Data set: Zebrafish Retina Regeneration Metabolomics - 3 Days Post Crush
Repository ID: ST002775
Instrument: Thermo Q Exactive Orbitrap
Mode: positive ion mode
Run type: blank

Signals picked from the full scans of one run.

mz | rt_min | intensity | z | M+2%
254.211 | 11.98 | 3.1e4 | - | -
174.992 | 11.98 | 3.1e4 | - | -
176.126 | 11.98 | 2.3e4 | - | -
273.925 | 12.00 | 3.8e4 | - | -
272.185 | 12.00 | 2.9e4 | - | -
174.084 | 12.00 | 2.9e4 | - | -
188.128 | 12.00 | 2.9e4 | - | -
152.016 | 12.02 | 3.0e4 | - | -
291.252 | 12.02 | 2.9e4 | - | -
162.058 | 12.02 | 2.9e4 | - | -
283.263 | 12.02 | 2.8e4 | - | -
107.049 | 12.02 | 2.2e4 | - | -
190.988 | 12.03 | 3.2e4 | - | -
217.112 | 12.03 | 2.8e4 | - | -
97.076 | 12.03 | 2.7e4 | - | -
202.973 | 12.03 | 2.7e4 | - | -
313.881 | 12.05 | 2.6e4 | - | -
211.132 | 12.07 | 3.1e4 | - | -
177.163 | 12.07 | 2.4e4 | - | -
140.107 | 12.09 | 3.3e4 | - | -
251.200 | 12.09 | 3.1e4 | - | -
205.158 | 12.09 | 2.8e4 | - | -
199.001 | 12.09 | 2.8e4 | - | -
160.972 | 12.09 | 2.7e4 | - | -
129.110 | 12.09 | 2.6e4 | - | -
236.172 | 12.09 | 2.5e4 | - | -
136.075 | 12.09 | 2.4e4 | - | -
177.127 | 12.10 | 2.9e4 | - | -
97.101 | 12.10 | 2.4e4 | - | -
244.190 | 12.12 | 2.8e4 | - | -
148.977 | 12.12 | 2.2e4 | - | -
537.164 | 12.12 | 2.2e4 | - | -
570.456 | 12.14 | 2.4e4 | - | -
145.133 | 12.16 | 3.6e4 | - | -
202.143 | 12.16 | 2.6e4 | - | -
224.149 | 12.16 | 2.6e4 | - | -
163.096 | 12.16 | 2.3e4 | - | -
196.169 | 12.16 | 2.2e4 | - | -
99.044 | 12.17 | 2.7e4 | - | -
308.242 | 12.19 | 3.2e4 | - | -
